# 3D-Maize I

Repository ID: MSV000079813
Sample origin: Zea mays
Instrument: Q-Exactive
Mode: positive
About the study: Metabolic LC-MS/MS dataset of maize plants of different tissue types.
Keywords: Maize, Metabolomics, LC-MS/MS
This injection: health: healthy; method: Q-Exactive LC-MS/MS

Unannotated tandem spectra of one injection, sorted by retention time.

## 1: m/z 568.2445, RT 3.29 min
  [219.1016]=999
  [265.1067]=419
  [163.0390]=399
  [189.0912]=341
  [167.0704]=235
  [187.0754]=216
  [220.1048]=155
  [137.0600]=155
  [175.0755]=138
  [159.0805]=136
  [164.0425]=122
  [266.1109]=106
  [85.0299]=96
  [181.0523]=67
  [97.0301]=62
  [177.0578]=60
  [127.0409]=60
  [157.0673]=58

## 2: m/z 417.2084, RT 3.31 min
  [417.2095]=999
  [345.1884]=879
  [273.1670]=383
  [167.0726]=216
  [346.1917]=153
  [166.0499]=133
  [330.1096]=129
  [315.0861]=86
  [217.0864]=76
  [173.0623]=74
  [274.1709]=68
  [205.0895]=64
  [181.0524]=59
  [167.0563]=52
  [191.0730]=46
  [127.0407]=44
  [345.1481]=42
  [383.1552]=41

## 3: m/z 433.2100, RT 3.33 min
  [155.0703]=999
  [433.2095]=332
  [173.0809]=231
  [196.0635]=195
  [217.1075]=189
  [166.0522]=174
  [111.0457]=160
  [181.0500]=106
  [156.0739]=106
  [389.1803]=87
  [271.0649]=79
  [83.0506]=72
  [224.0588]=66
  [129.0562]=61
  [147.0459]=61
  [185.0445]=61
  [127.0769]=57
  [109.0300]=56

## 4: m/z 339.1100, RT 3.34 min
  [177.0546]=999
  [145.0285]=295
  [137.0598]=173
  [178.0585]=138
  [321.0984]=89
  [251.1071]=60
  [311.1277]=57
  [175.0779]=57
  [187.0783]=53
  [109.0302]=51
  [161.0621]=46
  [81.0350]=45
  [85.0298]=44
  [279.1073]=40
  [127.0410]=37
  [117.0352]=37
  [97.0299]=36
  [147.0458]=31

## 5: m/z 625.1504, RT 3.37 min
  [177.0547]=999
  [145.0285]=230
  [287.0551]=203
  [207.0654]=185
  [178.0582]=134
  [127.0392]=67
  [321.1035]=62
  [175.0394]=51
  [85.0299]=49
  [317.0650]=45
  [208.0687]=39
  [109.0289]=37
  [117.0352]=36
  [81.0341]=35
  [288.0634]=29
  [189.0940]=29
  [163.0393]=28
  [97.0300]=28

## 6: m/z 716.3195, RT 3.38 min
  [331.0811]=999
  [207.0652]=448
  [85.0290]=417
  [177.0548]=255
  [127.0407]=227
  [173.0446]=175
  [109.0301]=153
  [332.0845]=131
  [175.0392]=123
  [575.5048]=119
  [527.1559]=119
  [141.0203]=87
  [329.0650]=85
  [81.0349]=80
  [576.5181]=71
  [265.0904]=69
  [287.2062]=68
  [147.0459]=59

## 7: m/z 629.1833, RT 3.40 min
  [629.1813]=999
  [161.0598]=994
  [215.0679]=776
  [207.0686]=491
  [193.0859]=415
  [177.0546]=379
  [137.0618]=356
  [167.0726]=305
  [184.0521]=297
  [133.0668]=279
  [391.1065]=266
  [335.1308]=259
  [159.0441]=248
  [185.0600]=231
  [585.2078]=223
  [539.1995]=220
  [131.0506]=186
  [181.0508]=157

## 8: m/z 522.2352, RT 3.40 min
  [237.0757]=999
  [191.0703]=233
  [177.0547]=197
  [238.0790]=183
  [209.0807]=162
  [149.0599]=153
  [148.0520]=100
  [181.0858]=76
  [121.0650]=72
  [162.0313]=64
  [131.0510]=42
  [192.0773]=41
  [163.0755]=40
  [193.0880]=37
  [178.0628]=37
  [121.1029]=36
  [93.0714]=35
  [237.0430]=31

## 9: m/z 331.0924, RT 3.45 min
  [273.0869]=999
  [331.0914]=240
  [274.0910]=229
  [258.0628]=70
  [167.0703]=55
  [137.0597]=50
  [229.0609]=28
  [299.0663]=27
  [300.0736]=26
  [123.1167]=25
  [81.0703]=23
  [296.2582]=22
  [314.2688]=19

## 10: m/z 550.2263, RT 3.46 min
  [237.0757]=999
  [191.0703]=267
  [177.0547]=207
  [238.0793]=158
  [149.0599]=140
  [209.0841]=114
  [148.0522]=94
  [203.1827]=84
  [121.0667]=73
  [163.0391]=70
  [163.0756]=66
  [181.0884]=61
  [162.0311]=56
  [131.0509]=54
  [147.0463]=40
  [192.0788]=40
  [145.0304]=37
  [81.0714]=33

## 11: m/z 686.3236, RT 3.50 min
  [331.0810]=999
  [265.0861]=780
  [521.2770]=551
  [155.1180]=430
  [493.2814]=389
  [177.0547]=378
  [503.2672]=275
  [522.2791]=266
  [119.0494]=186
  [525.1360]=184
  [257.2016]=180
  [266.0939]=168
  [239.1899]=148
  [504.2758]=138
  [332.0893]=133
  [494.2949]=132
  [120.0586]=120
  [229.2061]=112

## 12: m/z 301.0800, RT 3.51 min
  [273.0869]=999
  [167.0339]=195
  [274.0909]=178
  [258.0678]=167
  [121.0288]=124
  [229.0608]=85
  [163.0413]=46
  [273.0590]=45
  [273.0453]=41
  [137.0615]=41
  [230.0709]=40
  [257.0592]=35
  [241.0897]=34
  [81.0711]=26
  [259.0709]=24
  [123.1180]=24
  [275.0940]=20
  [95.0867]=16

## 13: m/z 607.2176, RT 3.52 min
  [607.2158]=999
  [331.0816]=535
  [410.1332]=325
  [177.0571]=209
  [127.0406]=201
  [163.0411]=189
  [103.0403]=141
  [163.0623]=136
  [85.0294]=108
  [201.1652]=83
  [213.1302]=79
  [147.0454]=77
  [145.0505]=71
  [191.0718]=71
  [109.0296]=69
  [161.0615]=68
  [123.1179]=65
  [167.0716]=64

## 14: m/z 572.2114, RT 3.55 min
  [266.1386]=999
  [312.1439]=593
  [235.1203]=525
  [267.1419]=184
  [526.2042]=163
  [313.1469]=120
  [236.1239]=94
  [438.1894]=74
  [527.2089]=74
  [572.2101]=70
  [204.1018]=66
  [220.0970]=62
  [260.0897]=62
  [161.0621]=60
  [217.1132]=53
  [408.1859]=53
  [221.1075]=50
  [266.1121]=49

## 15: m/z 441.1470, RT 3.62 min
  [355.1431]=999
  [373.1544]=923
  [397.1534]=700
  [173.0125]=628
  [158.9964]=581
  [177.0072]=446
  [191.0230]=409
  [237.0317]=390
  [98.9768]=388
  [219.0208]=355
  [116.9874]=331
  [81.0713]=281
  [117.0928]=274
  [131.0030]=261
  [356.1523]=250
  [352.2888]=126
  [149.0136]=126
  [245.0007]=126

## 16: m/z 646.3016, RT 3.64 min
  [499.2476]=999
  [467.2220]=377
  [500.2497]=350
  [179.0513]=303
  [364.1941]=303
  [81.0711]=198
  [233.0630]=194
  [346.1891]=183
  [161.0616]=167
  [162.0244]=166
  [193.0889]=157
  [177.0571]=153
  [321.1561]=149
  [396.2247]=136
  [308.0953]=74
  [127.0406]=65
  [109.0299]=59
  [85.0296]=58

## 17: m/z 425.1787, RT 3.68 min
  [425.1767]=999
  [287.0370]=943
  [289.0531]=941
  [338.3056]=582
  [409.3783]=331
  [133.1016]=258
  [81.0713]=188
  [288.0463]=176
  [380.2473]=138
  [243.0516]=130
  [290.0607]=77
  [137.0972]=76
  [161.0619]=72
  [336.2929]=66
  [245.0657]=63
  [185.0441]=61
  [403.0147]=61
  [191.1450]=60

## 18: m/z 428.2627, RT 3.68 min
  [428.2620]=999
  [382.2563]=465
  [177.0546]=395
  [336.2505]=263
  [145.0284]=140
  [383.2603]=120
  [383.1483]=109
  [147.0441]=81
  [337.2541]=75
  [109.0301]=54
  [127.0408]=45
  [151.0774]=42
  [419.0748]=36
  [123.1183]=35
  [177.0092]=34
  [202.1098]=17
  [81.0709]=17
  [291.1048]=16

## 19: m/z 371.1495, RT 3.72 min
  [147.0440]=999
  [339.1228]=751
  [167.0705]=706
  [137.0601]=500
  [119.0496]=472
  [151.0756]=321
  [217.0898]=320
  [187.0781]=280
  [340.1334]=238
  [123.1183]=235
  [353.1448]=204
  [91.0555]=197
  [136.0633]=192
  [81.0712]=190
  [261.0952]=185
  [371.1533]=183
  [107.0507]=168
  [191.0723]=150

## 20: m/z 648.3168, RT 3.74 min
  [501.2629]=999
  [366.2095]=361
  [179.0487]=309
  [502.2655]=298
  [469.2365]=290
  [162.0243]=255
  [348.1988]=237
  [173.1173]=216
  [109.1015]=198
  [76.0223]=174
  [233.0590]=161
  [137.0980]=160
  [285.1267]=151
  [398.2354]=134
  [323.1671]=119
  [231.0435]=112
  [291.1957]=111
  [155.1087]=111

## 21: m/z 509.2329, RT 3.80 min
  [509.2345]=999
  [289.0529]=110
  [465.2570]=100
  [271.0465]=82
  [237.0802]=67
  [177.0565]=53
  [127.0406]=50
  [227.0564]=50
  [91.0557]=50
  [245.0663]=45
  [466.2541]=39
  [105.0709]=27
  [191.0715]=27
  [147.0453]=27
  [331.0864]=25
  [149.0613]=25
  [193.0888]=25
  [423.2415]=25

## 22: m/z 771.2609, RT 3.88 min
  [205.0470]=999
  [771.2614]=896
  [329.1270]=554
  [147.0440]=461
  [184.0737]=424
  [177.0547]=412
  [175.0394]=294
  [607.2167]=216
  [206.0530]=100
  [410.1398]=92
  [429.1611]=90
  [608.2316]=82
  [530.1050]=80
  [167.0714]=76
  [141.0896]=72
  [308.9548]=72
  [175.0251]=71
  [176.0443]=67

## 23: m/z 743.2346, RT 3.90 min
  [147.0441]=999
  [371.1122]=193
  [177.0548]=157
  [181.0496]=94
  [119.0494]=89
  [207.0687]=86
  [148.0496]=82
  [270.0566]=57
  [161.0619]=47
  [372.1214]=43
  [184.0760]=37
  [91.0557]=34
  [145.0302]=31
  [167.0716]=27
  [601.5194]=19
  [191.0719]=18
  [163.0413]=15
  [175.0407]=15

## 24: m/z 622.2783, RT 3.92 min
  [622.2775]=999
  [493.2327]=772
  [287.0550]=711
  [288.0583]=549
  [494.2384]=337
  [147.0458]=241
  [349.1870]=195
  [278.0774]=139
  [127.0402]=66
  [85.0296]=61
  [221.0554]=60
  [251.0663]=60
  [177.0553]=57
  [225.0346]=48
  [578.2729]=47
  [285.1738]=46
  [289.0627]=45
  [185.1138]=43

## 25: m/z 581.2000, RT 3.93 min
  [147.0440]=999
  [245.0806]=830
  [167.0703]=542
  [181.0522]=240
  [417.1528]=194
  [246.0848]=144
  [148.0475]=118
  [233.0846]=108
  [119.0494]=105
  [399.1433]=98
  [367.1238]=82
  [173.0622]=81
  [177.0574]=79
  [302.1412]=71
  [339.1297]=70
  [209.0839]=68
  [418.1660]=68
  [168.0761]=67

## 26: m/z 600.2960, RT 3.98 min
  [453.2416]=999
  [454.2446]=331
  [350.2149]=206
  [242.1249]=205
  [344.1399]=149
  [282.1566]=122
  [275.2056]=104
  [384.1787]=96
  [455.2498]=83
  [81.0713]=80
  [368.2325]=78
  [107.0873]=76
  [231.0474]=73
  [224.1139]=73
  [179.0511]=70
  [135.1183]=69
  [95.0871]=67
  [147.1183]=64

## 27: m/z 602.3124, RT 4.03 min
  [455.2573]=999
  [170.0998]=317
  [456.2607]=300
  [272.1188]=273
  [352.2306]=155
  [277.2205]=110
  [273.1254]=79
  [457.2687]=76
  [81.0712]=61
  [95.0869]=60
  [370.2476]=58
  [231.0475]=47
  [527.2897]=44
  [353.2385]=42
  [173.1342]=41
  [216.0590]=40
  [209.1572]=38
  [334.2230]=37

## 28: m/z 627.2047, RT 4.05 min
  [147.0440]=999
  [371.1127]=208
  [181.0523]=159
  [148.0495]=116
  [119.0496]=113
  [207.0684]=91
  [177.0575]=72
  [191.0728]=71
  [372.1209]=61
  [209.0832]=53
  [167.0724]=51
  [351.0928]=50
  [383.1533]=31
  [399.1512]=31
  [326.1164]=31
  [189.0931]=30
  [121.0662]=26
  [325.1105]=26

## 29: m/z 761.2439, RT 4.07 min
  [147.0441]=999
  [371.1123]=249
  [181.0494]=113
  [148.0476]=92
  [207.0651]=90
  [119.0494]=84
  [372.1158]=64
  [184.0737]=45
  [209.0814]=35
  [191.0708]=34
  [177.0550]=32
  [91.0548]=30
  [192.0807]=29
  [277.0749]=20
  [179.0729]=16
  [208.0720]=13

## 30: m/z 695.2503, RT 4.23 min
  [319.0963]=999
  [351.1223]=413
  [320.1010]=398
  [147.0440]=283
  [321.1108]=239
  [291.1008]=203
  [352.1284]=187
  [273.0906]=130
  [309.1116]=124
  [301.0849]=118
  [290.0937]=99
  [340.1298]=97
  [276.0781]=89
  [119.0508]=77
  [304.0777]=75
  [289.0898]=68
  [305.0847]=68
  [167.0724]=62
